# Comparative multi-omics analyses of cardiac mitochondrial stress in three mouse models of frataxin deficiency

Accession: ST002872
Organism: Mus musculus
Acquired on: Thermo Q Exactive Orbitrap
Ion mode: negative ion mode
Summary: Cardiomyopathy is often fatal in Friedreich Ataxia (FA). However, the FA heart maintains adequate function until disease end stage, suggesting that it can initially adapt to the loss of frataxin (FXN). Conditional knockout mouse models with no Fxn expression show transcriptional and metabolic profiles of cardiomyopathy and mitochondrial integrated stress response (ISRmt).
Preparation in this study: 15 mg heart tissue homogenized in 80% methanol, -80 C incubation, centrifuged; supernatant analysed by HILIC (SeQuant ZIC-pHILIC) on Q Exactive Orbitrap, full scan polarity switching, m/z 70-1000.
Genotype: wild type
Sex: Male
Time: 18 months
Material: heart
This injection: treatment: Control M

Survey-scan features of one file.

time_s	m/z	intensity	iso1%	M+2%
774	404.060	6.4e4	-	-
774	431.035	5.1e4	-	-
774	639.010	3.5e4	-	-
774	617.028	2.6e4	-	-
774	736.987	2.1e4	-	-
774	118.030	1.5e4	-	-
775	378.981	8.4e4	-	-
775	727.111	4.2e4	-	-
775	694.894	3.3e4	-	-
775	341.025	3.1e4	-	-
775	596.917	3.0e4	-	-
775	199.001	2.4e4	-	-
775	541.034	2.1e4	-	-
775	105.038	1.8e4	-	-
777	289.033	9.5e4	-	-
777	250.003	5.1e4	-	-
777	387.010	4.6e4	-	-
777	136.891	2.1e4	-	-
777	304.991	2.0e4	-	-
777	109.000	1.9e4	-	-
777	130.014	1.8e4	-	-
777	204.999	1.8e4	-	-
777	250.145	1.7e4	-	-
777	498.940	1.7e4	-	-
778	240.018	5.5e4	-	-
778	150.001	4.1e4	-	-
778	125.900	2.8e4	-	-
778	128.040	2.8e4	-	-
778	177.034	2.5e4	-	-
778	163.051	2.4e4	-	-
778	149.988	2.3e4	-	-
778	139.023	2.1e4	-	-
778	157.025	1.8e4	-	-
778	136.991	1.8e4	-	-
778	185.155	1.5e4	-	-
778	274.141	1.4e4	-	-
779	98.036	2.2e4	-	-
779	136.033	1.7e4	-	-
779	441.069	1.6e4	-	-
781	330.870	3.3e4	-	-
781	428.846	2.1e4	-	-
781	164.994	1.8e4	-	-
781	534.817	1.6e4	-	-
782	210.008	1.4e5	-	-
782	254.913	1.0e5	-	-
782	166.018	6.5e4	-	-
782	292.916	3.8e4	-	-
782	154.025	3.3e4	-	-
782	241.059	1.8e4	-	-
782	144.038	1.6e4	-	-
782	191.010	1.4e4	-	-
783	434.864	7.6e4	-	-
783	336.887	7.5e4	-	-
783	298.931	4.2e4	-	-
783	425.080	4.0e4	-	-
783	154.928	3.3e4	-	-
783	652.799	2.1e4	-	-
783	146.013	1.9e4	-	-
783	221.984	1.8e4	-	-
783	171.030	1.4e4	-	-
784	414.858	3.1e4	-	-
784	643.957	1.8e4	-	-
784	196.025	1.6e4	-	-
786	554.823	2.2e4	-	-
786	456.846	2.0e4	-	-
786	108.996	1.4e4	-	-
787	412.869	3.8e4	-	-
787	630.817	3.3e4	-	-
787	191.035	2.2e4	-	-
787	253.093	2.0e4	-	-
787	434.851	1.9e4	-	-
787	205.035	1.8e4	-	-
787	181.947	1.4e4	-	-
788	198.918	7.1e4	-	-
788	532.842	5.4e4	-	-
788	260.976	3.3e4	-	-
788	233.030	2.8e4	-	-
788	352.926	2.2e4	-	-
788	144.045	2.1e4	-	-
788	144.981	1.5e4	-	-
788	91.004	1.4e4	-	-
788	113.027	1.4e4	-	-
788	164.957	1.4e4	-	-
790	238.976	2.7e4	-	-
790	173.118	2.2e4	-	-
790	331.947	2.1e4	-	-
791	133.021	1.2e5	-	-
791	133.007	1.0e5	-	-
791	133.003	5.6e4	-	-
791	134.019	4.9e4	-	-
791	133.005	4.7e4	-	-
791	372.932	3.6e4	-	-
791	135.020	3.5e4	-	-
791	232.939	3.5e4	-	-
791	132.805	3.2e4	-	-
791	133.225	2.4e4	-	-
791	154.996	1.8e4	-	-
791	129.970	1.5e4	-	-
791	180.041	1.5e4	-	-
792	252.973	1.4e5	-	-
